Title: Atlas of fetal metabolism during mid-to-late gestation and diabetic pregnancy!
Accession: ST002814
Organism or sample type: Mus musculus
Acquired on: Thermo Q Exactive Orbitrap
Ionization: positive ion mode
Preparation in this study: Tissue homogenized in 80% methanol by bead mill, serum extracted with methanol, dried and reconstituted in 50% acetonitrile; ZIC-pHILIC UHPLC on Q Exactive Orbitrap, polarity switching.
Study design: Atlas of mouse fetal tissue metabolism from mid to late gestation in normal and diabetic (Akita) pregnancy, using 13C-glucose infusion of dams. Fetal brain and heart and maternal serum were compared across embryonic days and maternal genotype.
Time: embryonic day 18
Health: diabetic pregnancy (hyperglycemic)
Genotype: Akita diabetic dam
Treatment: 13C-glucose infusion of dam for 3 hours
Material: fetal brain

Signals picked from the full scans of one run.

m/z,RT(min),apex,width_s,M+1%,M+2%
274.1749,14.38,6.9e3,172,-,-
118.0904,14.38,5.1e3,60,-,-
128.0816,14.38,4.6e3,60,-,-
236.1119,14.38,4.4e3,18,-,-
137.9799,14.38,4.4e3,56,-,-
214.1793,14.38,4.3e3,21,-,-
152.0701,14.45,4.8e3,56,-,-
382.1986,14.45,4.3e3,70,-,-
709.6453,14.50,6.5e3,46,-,-
118.0818,14.50,5.0e3,276,-,-
251.0535,14.56,5.7e3,262,-,-
173.1360,14.56,4.9e3,116,-,-
117.1386,14.56,4.3e3,53,-,-
212.0593,14.62,5.7e4,18,-,-
118.1202,14.62,7.5e3,317,-,-
104.0988,14.62,7.5e3,186,-,-
142.0514,14.62,6.1e3,258,-,-
178.9024,14.62,5.3e3,133,-,-
279.0920,14.62,4.2e3,18,-,-
268.1894,14.62,3.8e3,14,-,-
132.0765,14.68,1.4e5,18,-,-
212.1750,14.68,5.3e4,18,-,-
162.1120,14.68,8.0e3,234,-,-
156.9901,14.68,7.1e3,88,-,-
252.0480,14.68,5.9e3,244,-,-
192.1589,14.68,5.4e3,28,-,-
118.0905,14.68,5.3e3,53,-,-
143.0699,14.68,5.2e3,35,-,-
112.0757,14.68,5.1e3,123,-,-
286.2001,14.68,4.6e3,42,-,-
138.0546,14.68,4.3e3,25,-,-
212.0638,14.74,4.3e4,24,-,-
118.0522,14.74,7.1e3,88,-,-
123.0069,14.74,5.5e3,241,-,-
213.1316,14.74,4.8e3,38,-,-
331.0008,14.74,4.4e3,77,-,-
434.8903,14.79,2.1e4,28,-,-
417.8637,14.79,1.0e4,24,-,-
187.9444,14.79,5.3e3,133,-,-
212.0612,14.86,6.3e4,67,8,-
212.1244,14.86,2.8e4,46,-,-
497.8854,14.86,8.8e3,18,-,-
171.9924,14.86,7.1e3,32,-,-
104.0592,14.86,7.1e3,269,-,-
149.0827,14.86,4.9e3,28,-,-
384.2193,14.86,4.8e3,53,-,-
203.0521,14.97,1.3e4,228,-,-
194.0975,14.97,5.4e3,186,-,-
141.1018,14.97,4.5e3,49,-,-
332.0523,14.97,4.3e3,39,-,-
141.0504,15.03,4.4e4,330,-,-
143.0480,15.03,7.4e3,299,-,-
169.0853,15.03,5.2e3,46,-,-
306.1799,15.03,3.8e3,17,-,-
212.1775,15.09,5.6e4,18,-,-
621.6922,15.09,8.7e3,14,-,-
205.1177,15.09,4.2e3,14,-,-
116.0018,15.09,4.1e3,21,-,-
128.0816,15.09,4.0e3,87,-,-
250.1792,15.15,5.8e3,182,-,-
331.9429,15.15,5.2e3,179,-,-
355.9439,15.15,4.6e3,87,-,-
253.1462,15.15,4.4e3,25,-,-
391.9586,15.15,4.4e3,42,-,-
138.0658,15.15,4.0e3,21,-,-
198.9427,15.15,3.8e3,25,-,-
288.2520,15.32,4.3e3,46,-,-
244.2262,15.32,3.9e3,32,-,-
169.0466,15.38,5.0e3,36,-,-
314.1778,15.38,4.3e3,35,-,-
190.9568,15.38,4.1e3,21,-,-
176.9610,15.38,4.0e3,28,-,-
104.0671,15.38,3.9e3,35,-,-
103.1231,15.44,1.1e4,231,-,-
193.0942,15.50,6.3e4,275,-,-
209.0682,15.50,3.8e4,265,-,-
274.0558,15.50,1.8e4,289,-,-
373.9435,15.50,1.3e4,224,-,-
153.0502,15.50,5.3e3,209,-,-
144.1379,15.50,4.5e3,63,-,-
199.0139,15.50,4.3e3,67,-,-
202.0679,15.55,1.3e4,279,-,-
290.0334,15.55,1.2e4,293,-,-
188.9571,15.61,4.8e3,73,-,-
240.9972,15.61,4.7e3,31,-,-
138.0658,15.61,4.2e3,32,-,-
212.0686,15.67,9.7e3,39,-,-
450.0083,15.67,6.1e3,164,-,-
244.9323,15.67,4.9e3,52,-,-
236.1118,15.67,4.5e3,35,-,-
197.0082,15.79,1.1e4,265,-,-
621.6920,15.79,6.2e3,42,-,-
286.2000,15.79,4.0e3,32,-,-
161.0916,15.79,4.0e3,25,-,-
318.9373,15.79,3.9e3,21,-,-
190.9567,15.85,5.1e3,76,-,-
214.1793,15.85,4.5e3,42,-,-
384.2192,15.85,4.4e3,98,-,-
375.9238,15.85,4.0e3,25,-,-
116.0018,15.85,4.0e3,28,-,-
